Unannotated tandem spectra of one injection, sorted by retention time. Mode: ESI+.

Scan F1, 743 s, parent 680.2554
117.086;41  175.132;72  337.102;400  338.106;82  365.134;999  366.138;177  563.373;57

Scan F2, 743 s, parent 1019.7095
117.088;132  157.119;255  159.133;172  175.129;267  215.137;120  233.175;152  244.162;150  273.186;163  291.213;115  302.207;137  447.294;121  505.348;117  563.380;167  795.534;121  911.628;148  1008.255;143  1016.236;481  1016.732;999  1017.223;568  1017.727;287  1018.197;184  1019.711;756

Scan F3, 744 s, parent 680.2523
337.102;500  338.105;66  365.133;999  366.137;209  505.332;50  621.410;41

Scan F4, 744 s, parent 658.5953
226.948;40  309.276;999  310.279;146  311.294;66  312.289;45  317.175;48  318.178;57  337.099;53  343.224;85  345.200;78  371.250;93  373.253;63  459.376;41  655.539;74  656.512;61

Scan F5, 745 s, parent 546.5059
171.100;54  184.102;41  189.125;68  197.119;50  227.199;122  255.227;43  256.229;45  283.259;999  284.257;120  285.261;46  337.101;244  338.112;69

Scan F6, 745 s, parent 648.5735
255.229;225  256.232;65  337.102;999  338.107;109

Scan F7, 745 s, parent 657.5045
149.127;88  163.112;106  203.175;113  226.947;113  241.252;100  264.264;95  309.274;999  311.293;322  317.168;620  318.175;271  329.199;103  337.096;162  344.219;102  345.203;200  361.227;150  371.248;116  373.229;182  438.281;90  653.525;221  654.532;884  655.536;222  657.495;260

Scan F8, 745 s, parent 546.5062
109.093;43  133.101;69  147.109;41  162.999;54  252.158;40  255.230;49  283.261;999  284.260;138  337.102;178  387.236;58

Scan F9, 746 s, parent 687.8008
117.088;523  157.116;743  175.129;395  186.122;561  215.138;451  233.171;639  255.229;401  273.180;366  380.243;478  389.249;847  409.270;535  438.290;865  447.299;582  467.308;532  495.821;372  505.338;447  525.351;698  563.374;448  621.416;594  679.456;803  686.121;372  687.803;999

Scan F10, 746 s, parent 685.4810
115.070;401  117.087;591  157.119;488  175.128;999  186.121;587  215.141;355  233.172;930  244.164;299  273.181;400  291.215;275  389.249;835  409.266;284  438.284;443  447.292;894  448.292;337  467.308;255  505.333;850  563.374;648  621.416;847  622.422;340  679.456;885  680.459;393

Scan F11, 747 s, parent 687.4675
117.086;366  175.129;400  186.120;391  233.173;259  244.162;271  273.183;314  313.196;238  331.206;307  380.241;246  389.247;458  438.286;374  447.293;641  467.303;423  505.333;354  525.342;262  554.364;287  563.377;374  621.415;443  622.420;288  679.457;589  685.510;248  687.470;999

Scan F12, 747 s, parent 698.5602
163.070;100  203.140;83  207.180;86  211.095;80  235.161;114  263.160;81  283.258;205  291.233;81  307.259;208  309.281;142  311.291;98  312.300;124  393.996;83  403.243;96  411.252;120  413.255;81  631.471;120  694.978;78  695.483;126  695.578;553  696.522;169  698.562;999

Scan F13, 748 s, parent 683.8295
108.080;290  117.087;604  157.118;425  175.131;999  186.118;423  215.141;363  233.171;714  273.181;298  291.216;345  313.195;284  337.102;243  365.137;336  366.133;349  380.245;284  389.247;557  409.264;358  438.285;283  447.291;675  505.332;463  563.375;472  621.414;632  679.454;560

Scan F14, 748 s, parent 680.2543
117.088;78  175.131;60  331.204;40  337.101;497  338.106;119  365.134;999  366.137;185  367.139;47  389.249;47  447.288;81  505.339;54  563.375;58  621.417;44

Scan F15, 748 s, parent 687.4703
117.086;592  157.118;302  175.129;679  186.119;316  215.140;239  233.172;469  351.226;220  389.252;631  409.261;689  409.764;294  438.285;412  447.290;651  496.329;265  505.331;671  563.374;711  564.374;237  621.421;413  622.420;234  679.460;506  680.464;239  685.438;341  687.467;999

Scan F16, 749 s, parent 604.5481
97.096;120  103.072;95  171.990;55  177.109;95  255.192;57  255.229;999  256.233;84  258.239;63  261.108;177  261.140;98  283.260;67  284.261;80  289.170;73  292.116;75  315.086;62  319.184;86  319.221;148  323.003;62  360.142;110  365.146;219  366.134;183  602.510;92

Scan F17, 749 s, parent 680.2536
117.087;75  175.127;81  233.171;73  337.101;405  338.106;71  365.133;999  366.135;177  389.250;56  447.293;43  505.331;65  563.369;45  621.418;82

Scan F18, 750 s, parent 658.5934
133.098;98  181.002;66  243.135;62  249.104;69  285.182;72  299.162;61  309.275;999  309.342;84  310.279;234  310.335;77  311.291;85  312.299;72  317.171;262  343.225;97  344.219;67  345.205;73  375.254;53  401.253;56  472.955;57  655.485;112  655.533;159  656.559;206

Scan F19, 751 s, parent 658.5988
134.991;60  191.186;95  195.120;110  255.061;64  262.255;54  273.255;57  281.242;55  291.276;56  309.240;75  309.276;999  310.282;175  311.288;125  312.298;99  317.169;359  329.209;76  344.237;72  345.236;136  401.265;57  473.419;51  592.512;69  655.525;249  656.526;73

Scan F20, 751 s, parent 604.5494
107.047;84  189.160;49  210.117;69  235.132;63  255.229;999  256.236;189  257.235;94  261.143;134  269.243;61  289.178;72  290.180;50  291.183;97  292.228;55  293.166;69  298.354;75  309.282;94  319.180;66  329.245;58  365.133;140  365.217;65  536.423;58  602.523;60

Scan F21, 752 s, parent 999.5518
337.102;999  338.109;149  339.109;61  685.435;133

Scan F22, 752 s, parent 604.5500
123.117;87  192.969;61  226.947;56  241.212;59  255.189;59  255.228;999  256.234;364  261.107;91  265.139;58  283.258;175  284.281;47  291.151;45  297.279;47  323.284;48  335.146;48  337.103;103  341.971;65  365.089;45  365.139;93  376.353;59  557.406;77  561.348;47

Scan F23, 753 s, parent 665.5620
216.922;95  226.947;237  271.241;77  283.251;77  311.288;154  312.298;78  325.193;219  365.134;241  366.142;75  495.266;208  496.271;91  551.328;519  552.323;99  554.365;94  607.392;793  608.389;279  609.397;83  648.539;77  650.556;84  663.451;521  663.547;999  665.563;507

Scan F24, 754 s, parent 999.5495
337.103;999  338.104;215  685.435;117  686.438;52

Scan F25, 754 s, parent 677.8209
117.087;42  337.102;478  338.102;114  365.134;999  366.137;181  505.339;42  551.323;116  607.390;448  608.388;155  663.451;941  664.456;217

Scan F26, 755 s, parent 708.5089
297.170;49  365.133;999  366.138;239  439.200;62  495.262;290  496.262;68  551.328;376  551.399;42  552.327;75  607.393;553  608.391;130  663.456;272  664.454;162  687.127;55  687.815;53  705.563;69  706.570;50

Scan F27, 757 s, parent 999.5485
337.102;999  338.105;178  685.430;132  686.435;66

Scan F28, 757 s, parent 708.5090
361.231;66  365.134;999  366.134;206  439.199;57  495.260;149  496.267;102  551.326;275  552.333;120  607.389;505  608.392;183  663.457;422  664.453;185  665.448;42  686.797;62  687.470;99  705.486;50  705.557;85  708.509;42

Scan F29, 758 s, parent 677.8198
337.102;264  365.133;581  366.136;83  551.323;105  607.389;448  608.393;121  663.451;999  664.454;285

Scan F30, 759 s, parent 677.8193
337.102;380  338.105;79  365.134;790  366.138;167  551.327;127  552.326;50  607.390;460  608.396;128  663.451;999  664.455;261

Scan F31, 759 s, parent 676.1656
117.088;44  175.131;47  233.171;82  309.277;45  337.101;535  338.103;92  365.132;999  366.139;106  551.324;90  607.386;260  663.451;368  673.518;57

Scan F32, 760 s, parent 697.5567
137.129;93  187.148;97  199.146;108  219.060;118  226.955;114  263.161;95  283.262;147  309.281;168  310.289;132  311.296;111  365.133;86  383.213;81  385.235;81  386.241;91  387.211;83  387.243;98  411.272;85  413.283;95  628.447;95  694.548;131  695.574;428  697.557;999

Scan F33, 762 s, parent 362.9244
105.029;999  158.958;69  163.071;588  164.070;70  164.096;101  201.016;62  208.902;65  229.079;48

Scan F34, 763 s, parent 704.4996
117.088;82  163.073;56  207.136;46  283.267;74  311.289;58  365.134;999  366.137;163  389.275;42  411.361;56  621.430;48  663.452;88  679.465;42  701.525;73  701.582;45

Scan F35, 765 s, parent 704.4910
117.083;45  175.127;47  185.116;65  233.169;75  307.258;74  365.133;999  365.187;58  366.139;81  446.282;49  447.290;43  663.454;63  677.453;57  679.451;52  702.527;43

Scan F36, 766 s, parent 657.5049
207.090;64  213.921;75  259.054;69  279.183;60  283.258;76  307.259;182  309.273;367  310.283;92  315.160;69  317.170;999  318.173;300  329.261;65  338.315;71  345.213;107  347.230;75  361.230;87  371.220;65  375.256;117  653.489;76  654.532;739  655.528;246  657.503;799

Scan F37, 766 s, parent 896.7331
81.066;73  99.077;87  117.091;69  123.112;69  133.087;69  177.108;138  215.135;82  239.145;71  251.180;77  265.263;87  283.259;999  284.263;213  415.339;81  420.877;73  483.352;69  543.377;69  627.496;69  685.441;72  839.637;74  853.581;113  894.635;80  896.737;260

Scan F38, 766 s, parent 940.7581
133.083;130  226.945;154  259.165;86  271.265;142  283.261;999  284.264;148  285.241;79  317.214;90  395.355;107  407.214;106  421.305;79  588.434;87  599.337;83  601.459;88  661.481;79  708.556;82  737.384;80  738.684;107  936.748;89  937.667;95  937.725;94  940.766;457

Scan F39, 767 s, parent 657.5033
135.113;66  161.115;73  197.203;64  199.094;59  205.081;70  213.031;59  223.155;66  226.953;84  307.257;193  309.273;218  310.286;80  317.168;999  318.169;153  338.103;81  341.107;63  342.312;64  345.204;128  371.262;71  373.235;69  653.544;108  654.536;404  655.540;369

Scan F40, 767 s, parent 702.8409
115.072;244  117.087;423  156.092;148  175.130;196  226.951;210  283.264;179  289.203;136  302.206;151  307.261;403  313.301;131  362.925;146  365.135;999  367.272;143  389.250;231  397.274;130  407.288;167  430.910;218  447.293;215  561.349;128  679.447;125  699.558;130  700.548;283

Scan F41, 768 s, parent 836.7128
157.121;74  161.132;70  175.133;206  177.117;97  233.171;168  273.158;78  306.277;100  311.293;999  312.291;234  325.278;76  362.930;80  368.750;110  429.075;78  438.780;74  483.376;78  498.894;98  558.048;95  703.504;76  797.545;81  832.701;78  834.695;241  836.709;225

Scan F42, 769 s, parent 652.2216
255.228;47  337.102;999  338.106;205

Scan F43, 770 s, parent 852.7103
117.084;90  119.090;87  133.082;144  175.150;87  177.112;155  216.927;100  283.259;999  284.266;286  295.231;112  309.276;92  337.109;170  362.933;89  366.143;86  407.300;88  445.272;96  484.282;87  579.451;88  831.701;88  849.703;96  850.674;141  850.723;159  852.699;247

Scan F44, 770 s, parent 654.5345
307.263;40  337.101;999  338.107;350  339.111;59  651.546;94  652.555;56  654.533;122

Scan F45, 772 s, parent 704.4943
117.086;75  157.122;105  175.129;116  186.120;72  226.949;101  233.173;59  267.156;60  283.263;72  291.211;61  311.289;74  362.924;70  365.133;999  366.139;158  379.230;65  438.281;66  447.282;155  467.306;86  505.347;65  679.452;61  701.511;83  701.556;60  702.549;69

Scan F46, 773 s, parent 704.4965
117.086;129  157.120;78  175.130;67  215.142;71  226.945;64  233.172;184  291.219;112  311.289;91  361.234;64  365.069;81  365.133;999  366.140;129  407.295;83  409.264;72  445.273;68  447.284;91  466.292;75  561.356;71  563.361;88  621.410;132  701.547;127  702.561;77

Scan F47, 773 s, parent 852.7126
149.107;68  167.109;94  203.141;65  215.175;67  227.137;121  237.142;99  267.210;87  283.261;999  284.264;185  311.291;69  315.285;165  316.286;65  337.101;291  413.288;67  413.385;67  513.354;67  539.436;77  540.429;125  720.627;67  849.698;196  850.666;138  852.714;404

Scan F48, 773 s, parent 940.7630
98.070;72  130.086;67  143.102;63  147.010;132  158.957;82  177.122;68  237.106;65  283.261;999  284.271;240  284.314;71  338.111;62  367.210;66  385.106;73  416.353;106  438.284;73  509.463;66  512.344;64  737.399;67  937.709;113  938.682;71  938.803;80  940.763;671

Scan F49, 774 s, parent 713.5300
109.067;65  135.118;77  163.105;88  205.033;134  233.028;88  280.159;80  330.173;71  343.235;82  363.264;100  385.986;82  399.291;65  401.227;999  402.233;92  471.386;81  529.427;74  641.430;76  696.454;67  710.597;110  711.504;84  711.573;367  711.662;81  713.530;447

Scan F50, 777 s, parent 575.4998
105.066;65  168.005;60  190.013;54  232.904;58  239.100;55  249.139;58  261.110;180  262.108;68  263.159;180  309.277;57  337.101;352  338.100;124  365.132;444  573.391;81  575.495;999

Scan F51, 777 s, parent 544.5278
121.025;75  193.195;90  203.101;85  205.112;70  208.093;84  215.053;65  227.096;87  239.230;85  283.260;999  283.344;64  284.266;223  285.269;61  295.896;60  305.132;60  337.104;308  339.176;57  363.259;61  447.405;67  541.485;97

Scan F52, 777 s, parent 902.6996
93.069;173  107.086;161  117.083;158  149.094;186  163.111;158  204.176;187  253.163;169  283.262;205  284.260;217  293.210;220  337.102;507  567.446;169  589.617;187  617.510;194  838.632;306  898.765;196  899.641;240  899.684;303  899.734;347  900.673;276  900.757;220  902.705;999

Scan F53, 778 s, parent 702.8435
115.071;408  117.086;565  157.120;321  175.129;689  186.123;250  215.141;315  233.172;508  291.213;180  307.258;244  331.202;173  365.133;999  389.255;388  447.288;436  467.306;231  503.321;172  505.335;299  563.365;294  564.377;331  621.415;438  622.433;207  679.462;272  699.555;172

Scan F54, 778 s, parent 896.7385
87.042;41  117.088;107  175.132;76  177.107;62  186.120;58  199.145;51  283.261;999  284.265;279  315.291;43  894.706;57  896.743;391

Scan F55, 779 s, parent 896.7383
151.106;52  177.112;59  283.261;999  284.263;185  337.103;56  364.255;41  365.129;46  477.334;61  894.675;82  896.735;436

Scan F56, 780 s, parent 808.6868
101.084;55  133.079;65  141.087;56  151.110;131  158.960;63  161.134;64  174.114;77  183.093;62  207.146;82  209.136;59  249.191;64  251.090;55  283.259;999  284.261;156  285.270;108  315.285;59  327.254;60  366.136;56  783.539;88  805.590;76  806.687;60  808.679;196

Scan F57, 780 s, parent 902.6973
113.152;91  125.098;93  216.916;126  283.247;195  284.260;222  319.222;85  327.222;90  367.246;101  429.350;90  439.328;119  502.386;90  517.383;85  539.402;89  670.443;102  747.112;93  838.633;193  898.755;107  899.690;103  899.764;215  900.652;94  900.748;227  902.690;999

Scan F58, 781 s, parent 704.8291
115.071;134  117.087;143  157.118;153  175.130;223  186.120;77  233.171;236  244.159;73  291.215;146  302.206;73  311.293;93  365.134;999  366.138;164  389.250;149  447.291;223  467.305;90  496.325;85  505.334;227  563.368;176  564.381;73  621.414;225  679.456;135  680.457;110

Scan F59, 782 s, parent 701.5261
115.071;437  117.086;724  157.119;639  175.131;999  186.124;265  215.142;294  233.172;861  291.216;375  349.257;334  371.238;209  389.250;344  409.269;230  429.279;204  438.285;214  447.289;606  448.300;239  505.337;528  563.373;549  621.420;645  679.458;594  699.540;207  701.530;484

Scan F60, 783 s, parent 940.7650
101.092;40  161.111;42  226.953;87  239.106;42  265.180;45  271.264;89  283.184;50  283.260;999  284.267;181  285.274;45  311.296;66  365.135;47  671.528;45  937.741;42  938.684;54  940.763;711

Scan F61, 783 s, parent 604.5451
89.053;98  109.098;48  148.008;45  209.081;68  243.099;43  255.227;999  256.235;110  261.101;55  267.151;42  283.262;96  284.263;73  291.193;119  337.107;56  365.132;210  366.139;61  601.475;46  602.488;47

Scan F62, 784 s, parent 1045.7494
117.086;281  166.123;92  175.132;166  206.137;106  215.162;209  233.171;417  244.160;211  273.190;91  291.211;143  301.202;86  331.229;95  465.345;89  483.355;107  563.385;142  621.403;95  732.554;147  795.535;183  1042.797;115  1043.261;376  1043.660;102  1043.769;245  1045.758;999

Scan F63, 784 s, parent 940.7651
113.126;81  117.088;49  124.084;44  177.053;41  183.207;55  207.181;40  273.148;50  283.261;999  284.262;211  362.918;41  371.311;52  617.493;42  937.703;43  938.711;51  938.776;66  940.765;498

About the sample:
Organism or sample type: Homo sapiens
Mass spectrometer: maXis
Study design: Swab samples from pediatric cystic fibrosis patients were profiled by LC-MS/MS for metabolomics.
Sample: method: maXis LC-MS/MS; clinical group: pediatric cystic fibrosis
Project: Pediatric CF samples
MassIVE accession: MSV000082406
